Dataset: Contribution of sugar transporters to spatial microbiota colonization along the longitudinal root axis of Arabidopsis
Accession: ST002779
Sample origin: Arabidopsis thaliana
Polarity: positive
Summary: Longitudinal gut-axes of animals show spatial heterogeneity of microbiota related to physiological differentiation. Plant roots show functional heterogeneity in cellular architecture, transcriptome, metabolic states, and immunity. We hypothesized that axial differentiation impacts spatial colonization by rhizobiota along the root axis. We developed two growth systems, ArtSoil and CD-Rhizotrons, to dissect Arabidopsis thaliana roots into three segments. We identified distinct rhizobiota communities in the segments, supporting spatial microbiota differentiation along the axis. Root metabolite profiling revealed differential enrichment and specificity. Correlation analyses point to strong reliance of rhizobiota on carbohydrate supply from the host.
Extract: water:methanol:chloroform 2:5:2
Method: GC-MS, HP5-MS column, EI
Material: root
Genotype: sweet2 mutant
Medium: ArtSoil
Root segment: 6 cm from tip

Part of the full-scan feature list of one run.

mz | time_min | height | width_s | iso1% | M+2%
97.1 | 21.19 | 8.5e3 | 3 | - | -
213.1 | 21.19 | 7.6e3 | 2 | 20 | -
159.0 | 21.19 | 7.1e3 | 2 | 17 | -
145.0 | 21.19 | 6.3e3 | 2 | - | -
85.1 | 21.19 | 5.7e3 | 3 | - | -
143.0 | 21.19 | 5.3e3 | 2 | 19 | -
246.1 | 21.19 | 4.6e3 | 2 | - | -
139.1 | 21.19 | 4.6e3 | 2 | - | -
231.1 | 21.19 | 4.3e3 | 2 | 28 | -
229.1 | 21.19 | 4.1e3 | 3 | - | -
173.0 | 21.19 | 3.8e3 | 3 | - | -
82.0 | 21.19 | 3.7e3 | 3 | - | -
172.0 | 21.19 | 3.6e3 | 2 | - | -
228.1 | 21.19 | 3.6e3 | 2 | - | -
157.0 | 21.19 | 3.4e3 | 3 | - | -
91.0 | 21.19 | 3.2e3 | 3 | - | -
123.1 | 21.19 | 2.9e3 | 3 | - | -
215.1 | 21.19 | 2.8e3 | 3 | - | -
171.0 | 21.19 | 2.6e3 | 3 | - | -
154.0 | 21.19 | 2.5e3 | 3 | - | -
138.1 | 21.19 | 2.0e3 | 2 | - | -
72.1 | 21.19 | 1.8e3 | 4 | - | -
198.0 | 21.19 | 1.7e3 | 2 | - | -
128.0 | 21.19 | 1.5e3 | 2 | - | -
131.0 | 21.20 | 9.9e3 | 3 | - | -
357.3 | 21.20 | 9.0e3 | 3 | 33 | 11
129.0 | 21.20 | 8.9e3 | 3 | - | -
83.1 | 21.20 | 8.4e3 | 3 | - | -
71.1 | 21.20 | 7.7e3 | 3 | - | -
247.2 | 21.20 | 6.4e3 | 2 | 24 | -
95.1 | 21.20 | 5.4e3 | 3 | - | -
70.1 | 21.20 | 4.8e3 | 2 | - | -
112.1 | 21.20 | 4.7e3 | 3 | - | -
81.0 | 21.20 | 4.2e3 | 3 | - | -
113.1 | 21.20 | 4.1e3 | 3 | - | -
84.0 | 21.20 | 4.1e3 | 3 | - | -
266.2 | 21.20 | 2.9e3 | 3 | - | -
170.1 | 21.20 | 2.6e3 | 3 | - | -
146.1 | 21.20 | 2.0e3 | 2 | - | -
130.0 | 21.20 | 1.9e3 | 4 | - | -
230.1 | 21.20 | 1.6e3 | 3 | - | -
68.0 | 21.20 | 1.5e3 | 3 | - | -
132.0 | 21.20 | 5.6e3 | 3 | - | -
169.1 | 21.20 | 3.8e3 | 3 | - | -
125.1 | 21.20 | 2.5e3 | 3 | - | -
497.4 | 21.20 | 2.3e3 | 3 | 44 | 20
110.1 | 21.20 | 1.8e3 | 3 | - | -
151.0 | 21.20 | 1.6e3 | 4 | - | -
109.1 | 21.21 | 3.5e3 | 3 | - | -
137.0 | 21.21 | 2.2e3 | 3 | - | -
67.0 | 21.21 | 3.0e3 | 4 | - | -
126.0 | 21.21 | 2.1e3 | 10 | - | -
150.0 | 21.21 | 1.8e3 | 3 | - | -
111.1 | 21.21 | 1.0e4 | 3 | - | -
69.0 | 21.21 | 1.0e4 | 4 | - | -
156.1 | 21.21 | 4.0e3 | 3 | - | -
324.2 | 21.21 | 3.7e3 | 2 | - | -
99.1 | 21.21 | 3.7e3 | 3 | - | -
325.2 | 21.21 | 3.1e3 | 3 | - | -
116.0 | 21.21 | 1.8e3 | 3 | - | -
155.0 | 21.21 | 1.7e3 | 4 | - | -
185.1 | 21.22 | 8.5e3 | 2 | 17 | 13
414.3 | 21.22 | 3.1e3 | 2 | - | -
395.3 | 21.22 | 2.8e3 | 2 | 28 | -
141.1 | 21.22 | 1.6e3 | 4 | - | -
332.0 | 21.34 | 1.5e3 | 3 | - | -
361.1 | 21.35 | 2.1e3 | 8 | - | -
324.1 | 21.35 | 1.6e3 | 2 | - | -
204.1 | 21.40 | 1.0e4 | 2 | - | -
239.0 | 21.40 | 5.5e3 | 2 | 21 | -
162.9 | 21.45 | 1.7e3 | 28 | - | -
297.1 | 21.46 | 4.0e3 | 2 | - | -
205.0 | 21.46 | 3.7e3 | 3 | - | -
145.0 | 21.46 | 2.3e3 | 2 | - | -
280.0 | 21.46 | 1.7e3 | 2 | - | -
267.0 | 21.47 | 9.4e3 | 2 | 26 | -
296.1 | 21.47 | 7.1e3 | 2 | - | -
416.1 | 21.47 | 3.3e3 | 1 | - | -
399.0 | 21.47 | 2.6e3 | 2 | - | -
206.1 | 21.47 | 2.3e3 | 2 | - | -
401.9 | 21.47 | 2.3e3 | 2 | - | -
417.0 | 21.47 | 2.0e3 | 2 | 33 | 25
251.0 | 21.47 | 1.8e3 | 3 | - | -
413.0 | 21.47 | 1.8e3 | 2 | 34 | -
489.1 | 21.47 | 1.7e3 | 2 | - | -
431.1 | 21.47 | 1.2e4 | 2 | 36 | 14
369.1 | 21.47 | 9.6e3 | 2 | 37 | -
327.0 | 21.47 | 6.8e3 | 2 | 36 | -
415.1 | 21.47 | 6.7e3 | 2 | - | -
401.0 | 21.47 | 6.1e3 | 2 | 37 | -
505.1 | 21.47 | 6.0e3 | 2 | 43 | 15
265.0 | 21.47 | 4.9e3 | 2 | 30 | -
325.0 | 21.47 | 4.2e3 | 2 | 32 | -
279.0 | 21.47 | 3.9e3 | 2 | - | -
371.1 | 21.47 | 3.0e3 | 2 | 25 | 18
339.0 | 21.47 | 2.5e3 | 2 | - | -
475.0 | 21.47 | 2.1e3 | 2 | 44 | -
460.9 | 21.47 | 2.1e3 | 2 | 28 | -
403.0 | 21.47 | 1.9e3 | 3 | 34 | -
66.1 | 21.56 | 2.7e3 | 1 | - | -
361.1 | 21.60 | 2.3e3 | 3 | 32 | -
297.0 | 21.60 | 1.6e3 | 2 | - | -
205.1 | 21.61 | 7.3e3 | 2 | - | -
206.1 | 21.61 | 3.4e3 | 3 | - | -
357.1 | 21.61 | 2.8e3 | 2 | 27 | -
239.0 | 21.61 | 2.3e3 | 2 | - | -
137.0 | 21.61 | 2.1e3 | 2 | - | -
197.0 | 21.62 | 3.5e3 | 2 | 19 | -
169.0 | 21.62 | 2.0e3 | 4 | - | -
143.0 | 21.62 | 1.9e3 | 3 | - | -
103.0 | 21.62 | 6.2e3 | 4 | - | -
259.0 | 21.62 | 1.8e3 | 2 | - | -
130.0 | 21.62 | 1.6e3 | 4 | - | -
129.0 | 21.63 | 7.9e3 | 2 | - | -
218.1 | 21.63 | 7.0e3 | 3 | - | -
289.1 | 21.63 | 3.8e3 | 2 | - | -
319.1 | 21.63 | 3.3e3 | 2 | - | -
230.1 | 21.63 | 3.2e3 | 2 | - | -
219.1 | 21.63 | 3.1e3 | 3 | - | -
189.0 | 21.63 | 2.2e3 | 4 | - | -
293.1 | 21.63 | 2.2e3 | 2 | - | -
233.1 | 21.63 | 2.0e3 | 2 | 25 | -
231.1 | 21.63 | 1.9e3 | 3 | - | -
271.0 | 21.63 | 1.7e3 | 3 | - | -
320.1 | 21.63 | 1.6e3 | 2 | 34 | -
318.1 | 21.63 | 6.2e3 | 2 | - | -
305.1 | 21.63 | 4.5e3 | 2 | - | -
433.2 | 21.63 | 3.8e3 | 2 | 46 | 29
243.1 | 21.63 | 2.0e3 | 3 | - | -
306.1 | 21.63 | 1.7e3 | 2 | - | -
204.1 | 21.74 | 5.1e3 | 2 | - | -
315.0 | 21.94 | 1.7e3 | 8 | - | -
117.0 | 21.95 | 1.4e4 | 2 | 12 | -
235.1 | 21.95 | 8.5e3 | 1 | - | -
143.0 | 21.95 | 6.2e3 | 2 | - | -
101.0 | 21.95 | 4.4e3 | 2 | - | -
132.0 | 21.95 | 3.5e3 | 2 | - | -
175.0 | 21.95 | 3.3e3 | 2 | - | -
134.0 | 21.95 | 3.2e3 | 2 | - | -
109.0 | 21.95 | 3.0e3 | 2 | - | -
227.1 | 21.95 | 3.0e3 | 2 | 24 | -
145.0 | 21.95 | 2.9e3 | 2 | - | -
156.0 | 21.95 | 2.6e3 | 7 | - | -
289.1 | 21.95 | 2.4e3 | 2 | 30 | -
159.0 | 21.95 | 2.4e3 | 2 | - | -
146.1 | 21.95 | 2.2e3 | 2 | - | -
141.0 | 21.95 | 2.2e3 | 2 | - | -
87.9 | 21.95 | 1.8e3 | 3 | - | -
151.0 | 21.95 | 1.8e3 | 7 | - | -
102.0 | 21.95 | 1.6e3 | 2 | - | -
142.0 | 21.95 | 1.6e3 | 2 | - | -
331.1 | 21.95 | 1.4e4 | 2 | 32 | 27
319.2 | 21.95 | 1.4e4 | 2 | 31 | 18
131.0 | 21.95 | 1.4e4 | 2 | - | -
229.1 | 21.95 | 1.1e4 | 2 | - | -
231.1 | 21.95 | 1.0e4 | 2 | - | -
189.0 | 21.95 | 1.0e4 | 2 | - | -
232.1 | 21.95 | 9.9e3 | 2 | - | -
293.1 | 21.95 | 9.1e3 | 2 | - | -
157.0 | 21.95 | 8.3e3 | 2 | - | -
203.0 | 21.95 | 7.8e3 | 2 | - | -
294.1 | 21.95 | 7.5e3 | 2 | - | -
305.1 | 21.95 | 7.2e3 | 2 | - | -
236.1 | 21.95 | 6.3e3 | 2 | - | -
155.0 | 21.95 | 5.9e3 | 2 | - | -
230.1 | 21.95 | 5.4e3 | 2 | - | -
119.0 | 21.95 | 5.3e3 | 2 | - | -
257.1 | 21.95 | 4.8e3 | 2 | 18 | -
163.0 | 21.95 | 4.8e3 | 2 | - | -
252.1 | 21.95 | 4.7e3 | 2 | - | -
89.0 | 21.95 | 4.5e3 | 2 | - | -
233.1 | 21.95 | 4.4e3 | 2 | - | -
115.0 | 21.95 | 4.2e3 | 2 | - | -
237.0 | 21.95 | 4.0e3 | 2 | - | -
161.0 | 21.95 | 4.0e3 | 2 | - | -
247.0 | 21.95 | 3.4e3 | 2 | - | -
234.0 | 21.95 | 3.2e3 | 2 | - | -
190.0 | 21.95 | 3.1e3 | 2 | - | -
113.0 | 21.95 | 2.9e3 | 2 | - | -
323.1 | 21.95 | 2.9e3 | 2 | - | -
345.1 | 21.95 | 2.8e3 | 2 | - | -
291.1 | 21.95 | 2.8e3 | 2 | - | -
183.0 | 21.95 | 2.6e3 | 2 | - | -
304.1 | 21.95 | 2.3e3 | 2 | - | -
215.1 | 21.95 | 2.3e3 | 2 | - | -
179.0 | 21.95 | 2.2e3 | 7 | - | -
139.0 | 21.95 | 2.1e3 | 2 | - | -
187.0 | 21.95 | 2.1e3 | 2 | - | -
201.0 | 21.95 | 2.0e3 | 3 | - | -
99.0 | 21.95 | 1.9e3 | 9 | - | -
153.0 | 21.95 | 1.8e3 | 3 | - | -
307.1 | 21.95 | 1.8e3 | 2 | - | -
150.0 | 21.95 | 1.8e3 | 7 | - | -
158.0 | 21.95 | 1.8e3 | 3 | - | -
297.0 | 21.95 | 1.7e3 | 2 | - | -
242.1 | 21.95 | 1.6e3 | 2 | - | -
277.1 | 21.95 | 1.6e3 | 1 | - | -
173.0 | 21.95 | 1.6e3 | 2 | - | -
241.1 | 21.95 | 3.7e3 | 2 | - | -
116.0 | 21.95 | 3.6e3 | 2 | - | -
